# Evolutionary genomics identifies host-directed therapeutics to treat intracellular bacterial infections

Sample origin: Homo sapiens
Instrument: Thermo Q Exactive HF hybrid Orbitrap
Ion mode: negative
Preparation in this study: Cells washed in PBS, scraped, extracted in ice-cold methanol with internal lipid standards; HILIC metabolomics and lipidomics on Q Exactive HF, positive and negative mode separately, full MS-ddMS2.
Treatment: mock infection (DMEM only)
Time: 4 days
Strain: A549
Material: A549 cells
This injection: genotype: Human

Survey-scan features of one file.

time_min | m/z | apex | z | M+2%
3.18 | 104.021 | 8.9e5 | - | -
3.18 | 294.077 | 1.7e5 | - | -
3.18 | 210.000 | 1.7e5 | - | -
3.20 | 371.035 | 1.0e5 | - | -
3.21 | 90.988 | 1.8e5 | - | -
3.21 | 140.986 | 1.5e5 | - | -
3.21 | 152.002 | 3.4e5 | - | -
3.22 | 133.012 | 4.0e5 | - | -
3.23 | 174.964 | 1.1e5 | - | -
3.23 | 138.987 | 1.0e5 | - | -
3.24 | 104.021 | 6.9e5 | - | -
3.28 | 129.019 | 1.0e5 | - | -
3.29 | 188.093 | 3.9e5 | - | -
3.29 | 173.045 | 2.5e5 | - | -
3.29 | 143.035 | 1.8e5 | - | -
3.30 | 91.007 | 1.3e5 | - | -
3.30 | 140.986 | 2.0e5 | - | -
3.31 | 132.016 | 1.7e5 | - | -
3.33 | 345.973 | 1.2e5 | - | -
3.33 | 245.103 | 1.1e5 | - | -
3.33 | 243.103 | 2.4e5 | - | -
3.33 | 288.107 | 1.4e5 | - | -
3.34 | 90.988 | 1.7e5 | - | -
3.36 | 286.091 | 3.2e5 | - | -
3.36 | 146.082 | 1.9e5 | - | -
3.36 | 445.200 | 1.6e5 | 1 | -
3.36 | 281.099 | 1.0e6 | 1 | -
3.36 | 244.100 | 8.8e5 | - | -
3.36 | 332.096 | 4.6e5 | 1 | -
3.36 | 393.134 | 4.2e5 | 1 | -
3.36 | 378.945 | 3.6e5 | 1 | 79
3.36 | 343.976 | 2.3e5 | - | -
3.36 | 303.081 | 2.0e5 | - | -
3.36 | 318.028 | 1.5e5 | - | -
3.36 | 342.968 | 1.1e5 | - | -
3.37 | 276.062 | 4.9e5 | 1 | 32
3.37 | 116.035 | 3.4e5 | 1 | -
3.37 | 459.196 | 2.2e5 | 1 | -
3.38 | 256.077 | 7.7e5 | - | -
3.38 | 450.155 | 1.9e5 | - | -
3.38 | 322.077 | 1.7e5 | - | -
3.39 | 90.028 | 1.0e6 | - | -
3.39 | 201.043 | 1.1e5 | - | -
3.40 | 171.947 | 3.5e5 | - | -
3.40 | 159.028 | 2.6e5 | - | -
3.40 | 132.035 | 1.9e5 | - | -
3.40 | 177.038 | 1.8e5 | - | -
3.40 | 218.165 | 1.8e5 | - | -
3.40 | 88.040 | 1.2e5 | - | -
3.41 | 89.008 | 1.3e6 | - | -
3.41 | 133.031 | 8.7e5 | - | -
3.41 | 203.035 | 8.0e5 | 1 | 26
3.41 | 202.038 | 6.0e5 | - | -
3.41 | 330.117 | 2.5e5 | - | -
3.41 | 158.031 | 1.3e5 | - | -
3.41 | 195.049 | 1.0e5 | - | -
3.42 | 90.030 | 1.0e5 | - | -
3.44 | 308.135 | 4.4e5 | - | -
3.45 | 315.125 | 5.1e5 | - | -
3.45 | 237.005 | 2.1e5 | - | -
3.45 | 274.059 | 2.1e5 | - | -
3.45 | 286.037 | 1.3e5 | - | -
3.45 | 236.009 | 1.2e5 | - | -
3.45 | 218.047 | 1.1e5 | - | -
3.45 | 187.088 | 5.6e5 | - | -
3.45 | 130.033 | 5.1e5 | - | -
3.45 | 244.968 | 4.0e5 | - | -
3.45 | 245.060 | 2.7e5 | - | -
3.45 | 185.012 | 1.8e5 | - | -
3.45 | 264.055 | 1.3e5 | - | -
3.45 | 305.023 | 1.1e5 | - | -
3.45 | 155.952 | 1.1e5 | - | -
3.45 | 307.002 | 1.0e5 | - | -
3.47 | 187.048 | 5.4e5 | - | -
3.47 | 90.988 | 1.7e5 | - | -
3.47 | 143.071 | 1.2e5 | - | -
3.47 | 189.046 | 5.1e5 | - | -
3.47 | 231.967 | 3.0e5 | - | -
3.47 | 187.032 | 2.8e5 | - | -
3.47 | 187.061 | 2.5e5 | - | -
3.47 | 127.000 | 2.5e5 | - | -
3.47 | 93.046 | 2.3e5 | - | -
3.47 | 91.031 | 1.9e5 | - | -
3.47 | 303.070 | 1.5e5 | - | -
3.47 | 185.999 | 1.5e5 | - | -
3.47 | 114.998 | 1.3e5 | - | -
3.48 | 100.004 | 1.6e5 | - | -
3.49 | 186.995 | 5.9e5 | - | -
3.49 | 90.987 | 2.6e5 | - | -
3.49 | 227.067 | 2.4e5 | - | -
3.49 | 229.952 | 1.9e5 | - | -
3.49 | 250.995 | 1.2e5 | - | -
3.50 | 213.078 | 1.4e5 | - | -
3.50 | 233.979 | 1.0e5 | - | -
3.51 | 125.001 | 3.4e5 | - | -
3.51 | 278.981 | 3.1e5 | - | -
3.52 | 137.035 | 9.5e5 | - | -
3.52 | 239.003 | 3.7e5 | - | -
3.52 | 134.031 | 3.3e5 | - | -
3.52 | 127.001 | 2.8e5 | - | -
3.52 | 71.014 | 2.7e5 | - | -
3.52 | 179.034 | 2.3e5 | - | -
3.52 | 135.027 | 1.1e6 | - | -
3.52 | 144.992 | 7.0e5 | - | -
3.52 | 160.030 | 5.9e5 | - | -
3.52 | 88.788 | 3.7e5 | - | -
3.52 | 89.262 | 3.6e5 | - | -
3.52 | 194.989 | 3.5e5 | - | -
3.52 | 205.052 | 2.7e5 | - | -
3.52 | 275.056 | 2.1e5 | - | -
3.52 | 72.993 | 2.0e5 | - | -
3.52 | 168.067 | 1.4e5 | - | -
3.52 | 214.946 | 1.4e5 | - | -
3.52 | 218.988 | 1.3e5 | - | -
3.53 | 188.949 | 1.1e6 | - | -
3.53 | 87.009 | 9.7e5 | - | -
3.53 | 135.030 | 2.9e5 | - | -
3.53 | 192.998 | 2.8e5 | - | -
3.53 | 174.059 | 2.1e5 | - | -
3.53 | 230.052 | 1.5e5 | - | -
3.53 | 118.992 | 1.3e5 | - | -
3.53 | 113.007 | 1.0e5 | - | -
3.54 | 241.010 | 2.8e5 | - | -
3.54 | 144.959 | 1.9e5 | - | -
3.54 | 119.947 | 1.2e5 | - | -
3.56 | 153.067 | 5.9e5 | - | -
3.56 | 323.007 | 2.5e5 | - | -
3.56 | 241.974 | 2.2e5 | - | -
3.56 | 288.986 | 2.1e5 | - | -
3.56 | 223.020 | 1.7e5 | - | -
3.56 | 202.042 | 1.2e5 | - | -
3.56 | 233.045 | 5.0e5 | - | -
3.56 | 99.926 | 4.8e5 | - | -
3.56 | 133.050 | 3.1e5 | - | -
3.56 | 162.982 | 2.6e5 | - | -
3.56 | 188.050 | 1.2e5 | - | -
3.57 | 146.983 | 5.9e5 | - | -
3.57 | 68.996 | 4.5e5 | - | -
3.57 | 217.012 | 4.3e5 | - | -
3.57 | 279.068 | 2.4e5 | - | -
3.57 | 308.998 | 1.9e5 | - | -
3.57 | 264.992 | 1.4e5 | - | -
3.57 | 238.007 | 1.2e5 | - | -
3.57 | 191.014 | 1.2e5 | - | -
3.57 | 114.998 | 1.1e5 | - | -
3.57 | 183.066 | 1.0e5 | - | -
3.58 | 91.020 | 2.1e5 | - | -
3.58 | 198.060 | 1.9e5 | - | -
3.58 | 244.985 | 1.7e5 | - | -
3.58 | 305.023 | 1.4e5 | - | -
3.59 | 232.975 | 6.2e5 | - | -
3.59 | 233.155 | 3.3e5 | - | -
3.59 | 148.980 | 2.1e5 | - | -
3.59 | 273.017 | 2.0e5 | - | -
3.59 | 339.008 | 1.1e5 | - | -
3.59 | 405.017 | 1.1e5 | - | -
3.60 | 157.012 | 7.3e5 | - | -
3.60 | 213.889 | 6.0e5 | - | -
3.60 | 187.049 | 5.6e5 | - | -
3.60 | 215.886 | 4.4e5 | - | -
3.60 | 341.004 | 2.0e5 | - | -
3.60 | 373.010 | 1.7e5 | - | -
3.60 | 119.947 | 1.3e5 | - | -
3.60 | 213.078 | 1.2e5 | - | -
3.60 | 155.952 | 1.1e5 | - | -
3.60 | 91.005 | 2.1e5 | - | -
3.60 | 276.992 | 1.9e5 | - | -
3.60 | 251.863 | 1.0e5 | - | -
3.61 | 93.008 | 1.7e5 | - | -
3.61 | 307.002 | 1.2e5 | - | -
3.62 | 187.032 | 1.7e5 | - | -
3.62 | 283.030 | 1.6e5 | - | -
3.62 | 298.807 | 1.5e5 | - | -
3.62 | 94.925 | 1.5e5 | - | -
3.62 | 127.870 | 1.3e5 | - | -
3.62 | 236.009 | 1.3e5 | - | -
3.62 | 250.995 | 1.2e5 | - | -
3.62 | 200.998 | 1.1e5 | - | -
3.62 | 143.035 | 1.1e5 | - | -
3.63 | 144.030 | 1.7e5 | - | -
3.64 | 178.920 | 3.0e5 | - | -
3.64 | 186.997 | 1.9e5 | - | -
3.66 | 92.928 | 1.9e5 | - | -
3.67 | 174.002 | 1.4e5 | - | -
3.67 | 199.072 | 1.3e5 | - | -
3.68 | 180.917 | 1.1e5 | - | -
3.68 | 221.903 | 1.1e5 | - | -
3.69 | 289.003 | 3.0e5 | - | -
3.69 | 202.038 | 1.3e5 | - | -
3.69 | 291.000 | 1.1e5 | - | -
3.70 | 125.873 | 1.6e5 | - | -
3.71 | 89.027 | 1.0e6 | - | -
3.71 | 89.262 | 1.9e5 | - | -
3.71 | 425.050 | 1.8e5 | - | -
3.71 | 343.058 | 1.7e5 | - | -
3.71 | 159.028 | 1.1e5 | - | -
3.72 | 316.022 | 1.9e5 | - | -
3.72 | 200.998 | 1.1e5 | - | -
3.73 | 142.051 | 1.4e5 | - | -
3.73 | 249.866 | 1.1e5 | - | -
3.73 | 299.032 | 9.9e4 | - | -
3.73 | 321.076 | 5.0e5 | - | -
3.74 | 268.025 | 1.6e5 | - | -
3.74 | 356.999 | 1.2e5 | - | -
3.75 | 463.096 | 2.6e5 | - | -
3.76 | 73.029 | 1.1e6 | - | -
3.78 | 229.033 | 5.0e5 | - | -
3.78 | 260.970 | 2.7e5 | - | -
3.78 | 189.858 | 2.3e5 | - | -
3.78 | 391.886 | 1.4e5 | - | -
3.78 | 319.002 | 1.1e5 | - | -
3.78 | 247.001 | 1.0e5 | - | -
3.78 | 274.996 | 1.0e5 | - | -
3.78 | 294.040 | 6.0e5 | - | -
3.78 | 269.018 | 4.9e5 | 1 | -
3.78 | 371.053 | 4.2e5 | - | -
3.78 | 345.037 | 1.4e5 | - | -
3.78 | 393.883 | 1.3e5 | - | -
3.79 | 129.019 | 1.0e5 | - | -
3.80 | 387.026 | 1.2e5 | - | -
3.81 | 349.071 | 7.2e5 | 1 | -
3.81 | 128.997 | 1.2e5 | - | -
3.82 | 174.077 | 1.0e5 | - | -
3.83 | 116.994 | 7.9e5 | - | -
3.83 | 271.963 | 2.1e5 | - | -
3.83 | 134.895 | 1.8e5 | - | -
3.83 | 242.892 | 1.4e5 | - | -
3.83 | 158.847 | 1.2e5 | - | -
3.84 | 89.009 | 1.3e6 | - | -
3.84 | 134.865 | 2.6e5 | - | -
3.84 | 235.919 | 1.4e5 | - | -
3.84 | 275.865 | 1.3e5 | - | -
3.84 | 74.033 | 1.1e5 | - | -
3.85 | 273.002 | 4.7e5 | - | -
3.85 | 280.861 | 1.4e5 | - | -
3.85 | 391.001 | 1.0e5 | - | -
3.86 | 89.039 | 1.1e6 | - | -
3.86 | 216.944 | 1.1e6 | - | -
3.86 | 89.008 | 1.1e6 | - | -
3.86 | 288.965 | 4.2e5 | - | -
3.86 | 235.046 | 4.1e5 | - | -
3.86 | 201.997 | 4.1e5 | - | -
3.86 | 176.998 | 3.7e5 | - | -
3.86 | 257.947 | 1.8e5 | - | -
3.86 | 116.663 | 1.3e5 | - | -
3.86 | 88.004 | 1.2e5 | - | -
3.87 | 231.012 | 2.7e5 | - | -
3.87 | 153.868 | 1.7e5 | - | -
3.87 | 117.377 | 1.2e5 | - | -
3.87 | 89.040 | 1.1e6 | - | -
3.88 | 193.087 | 1.1e5 | - | -
3.88 | 222.983 | 1.0e5 | - | -
3.91 | 281.855 | 6.5e5 | - | -
3.91 | 92.928 | 1.5e5 | - | -
3.91 | 314.987 | 1.1e5 | - | -
3.91 | 279.009 | 1.1e5 | - | -
3.91 | 176.039 | 1.3e6 | - | -
3.91 | 206.915 | 5.7e5 | - | -
3.91 | 201.802 | 4.7e5 | - | -
3.91 | 241.884 | 3.9e5 | - | -
3.91 | 130.992 | 3.7e5 | - | -
3.91 | 226.995 | 3.1e5 | - | -
3.91 | 259.001 | 3.0e5 | - | -
3.91 | 291.007 | 2.6e5 | - | -
3.91 | 243.881 | 2.6e5 | - | -
3.91 | 185.007 | 2.5e5 | - | -
3.91 | 90.988 | 2.4e5 | - | -
3.91 | 92.996 | 2.4e5 | - | -
3.91 | 193.816 | 2.3e5 | - | -
3.91 | 208.912 | 2.0e5 | - | -
3.91 | 355.020 | 1.9e5 | - | -
3.91 | 323.014 | 1.7e5 | - | -
3.91 | 337.030 | 1.4e5 | - | -
3.91 | 189.077 | 1.4e5 | - | -
3.91 | 162.999 | 1.2e5 | - | -
3.91 | 244.889 | 1.1e5 | - | -
3.92 | 136.863 | 1.1e5 | - | -
3.92 | 101.024 | 1.1e5 | - | -
3.93 | 176.975 | 1.9e5 | - | -
3.95 | 187.861 | 3.3e5 | - | -
3.96 | 89.040 | 9.9e5 | - | -
4.00 | 171.947 | 4.0e5 | - | -
4.00 | 259.816 | 2.4e5 | - | -
4.00 | 132.923 | 1.4e5 | - | -
4.00 | 119.947 | 1.3e5 | - | -
4.00 | 61.988 | 1.4e6 | - | -
4.00 | 89.041 | 8.1e5 | - | -
4.00 | 255.822 | 6.6e5 | - | -
4.00 | 257.819 | 6.4e5 | - | -
4.00 | 174.978 | 5.5e5 | - | -
4.00 | 130.992 | 2.6e5 | - | -
4.00 | 133.031 | 1.9e5 | - | -
4.00 | 201.038 | 1.8e5 | - | -
4.00 | 116.921 | 1.7e5 | - | -
4.00 | 145.923 | 1.2e5 | - | -
4.01 | 89.009 | 8.7e5 | - | -
4.01 | 203.050 | 3.6e5 | - | -
4.01 | 215.886 | 2.3e5 | - | -
4.01 | 182.988 | 1.1e5 | - | -
4.01 | 391.002 | 1.0e5 | - | -
4.01 | 264.992 | 9.9e4 | - | -
4.02 | 127.001 | 1.4e5 | - | -
4.03 | 80.917 | 1.0e6 | - | -
4.03 | 146.987 | 1.0e5 | - | -
4.04 | 117.015 | 2.9e5 | - | -
4.04 | 91.020 | 2.1e5 | - | -
4.05 | 117.043 | 5.6e5 | - | -
4.05 | 78.919 | 1.3e6 | - | -
4.06 | 220.925 | 1.4e5 | - | -
4.06 | 323.808 | 1.3e5 | - | -
4.06 | 101.934 | 1.2e5 | - | -
4.07 | 213.889 | 3.4e5 | - | -
4.07 | 178.920 | 1.2e5 | - | -
4.07 | 133.051 | 1.0e5 | - | -
4.07 | 198.943 | 1.0e5 | - | -
4.07 | 235.926 | 1.8e5 | - | -
4.08 | 218.927 | 1.3e5 | - | -
4.09 | 146.983 | 1.1e5 | - | -
4.10 | 127.001 | 1.1e5 | - | -
4.11 | 243.755 | 9.4e5 | - | -
4.11 | 153.067 | 7.4e5 | 1 | -
4.11 | 89.026 | 4.9e5 | - | -
4.11 | 91.020 | 2.4e5 | - | -
4.12 | 138.875 | 1.4e5 | - | -
4.12 | 345.037 | 1.3e5 | - | -
4.14 | 310.971 | 1.3e6 | 1 | 100
4.15 | 68.996 | 3.6e5 | - | -
4.15 | 90.987 | 2.4e5 | - | -
4.15 | 113.989 | 1.4e5 | - | -
4.16 | 313.972 | 1.2e5 | - | -
4.18 | 357.062 | 4.0e5 | 1 | -
4.18 | 245.752 | 2.5e5 | - | -
4.19 | 239.760 | 9.4e5 | - | -
4.19 | 136.877 | 1.3e5 | - | -
4.22 | 89.027 | 3.6e5 | - | -
4.22 | 89.021 | 1.1e5 | - | -
4.23 | 127.001 | 1.5e5 | - | -
4.27 | 208.786 | 3.8e5 | - | -
4.28 | 303.766 | 2.3e5 | - | -
4.28 | 127.001 | 1.6e5 | - | -
4.30 | 206.789 | 8.2e5 | - | -
4.30 | 233.808 | 1.5e5 | - | -
4.30 | 204.791 | 5.8e5 | - | -
4.30 | 299.772 | 2.8e5 | - | -
4.30 | 163.896 | 1.4e5 | - | -
4.31 | 61.988 | 1.3e6 | - | -
4.31 | 301.769 | 4.1e5 | 1 | -
4.31 | 140.986 | 2.6e5 | - | -
4.31 | 165.894 | 1.5e5 | - | -
4.36 | 253.949 | 1.6e5 | - | -
4.37 | 103.004 | 4.6e5 | - | -
4.37 | 220.894 | 1.1e5 | - | -
4.37 | 205.901 | 1.5e5 | - | -
4.39 | 259.836 | 1.4e5 | - | -
4.40 | 254.734 | 1.5e5 | - | -
4.40 | 257.839 | 1.1e5 | - | -
4.40 | 294.688 | 1.3e6 | 1 | 99
4.40 | 283.710 | 5.7e5 | - | -
4.40 | 327.660 | 3.9e5 | - | -
4.40 | 255.947 | 1.9e5 | - | -
4.40 | 267.850 | 1.1e5 | - | -
4.41 | 331.655 | 1.3e6 | 1 | 46
4.41 | 250.739 | 1.2e6 | 1 | 65
4.41 | 329.657 | 1.1e6 | - | -
4.41 | 375.605 | 9.1e5 | 1 | 66
4.41 | 182.825 | 6.8e5 | - | -
4.41 | 373.607 | 6.6e5 | - | -
4.41 | 233.932 | 5.4e5 | 1 | 42
4.41 | 248.741 | 5.3e5 | - | -
4.41 | 222.765 | 4.5e5 | - | -
4.41 | 292.691 | 4.5e5 | 1 | -
4.41 | 289.703 | 4.2e5 | - | -
4.41 | 345.719 | 4.0e5 | 1 | 62
4.41 | 126.922 | 3.9e5 | - | -
4.41 | 184.823 | 3.6e5 | - | -
4.41 | 177.869 | 2.4e5 | - | -
4.41 | 220.767 | 2.0e5 | - | -
4.41 | 218.896 | 1.9e5 | - | -
4.41 | 391.667 | 1.8e5 | - | -
4.41 | 371.609 | 1.8e5 | - | -
4.41 | 379.601 | 1.5e5 | - | -
4.41 | 277.758 | 1.3e5 | - | -
4.41 | 224.849 | 1.3e5 | - | -
4.41 | 175.872 | 1.2e5 | - | -
4.41 | 178.844 | 1.1e5 | - | -
4.41 | 180.842 | 1.0e5 | - | -
4.41 | 198.799 | 9.9e4 | - | -
4.42 | 298.684 | 4.3e5 | - | -
4.42 | 180.827 | 3.5e5 | - | -
4.42 | 124.924 | 3.5e5 | - | -
4.42 | 158.845 | 3.0e5 | - | -
4.42 | 389.669 | 1.8e5 | - | -
4.42 | 343.721 | 1.7e5 | - | -
4.42 | 226.847 | 1.2e5 | - | -
4.42 | 179.867 | 1.2e5 | - | -
4.42 | 216.898 | 1.0e5 | - | -
4.42 | 224.763 | 3.3e5 | - | -
4.42 | 89.027 | 1.7e5 | - | -
4.42 | 265.852 | 1.0e5 | - | -
4.43 | 215.971 | 1.1e5 | - | -
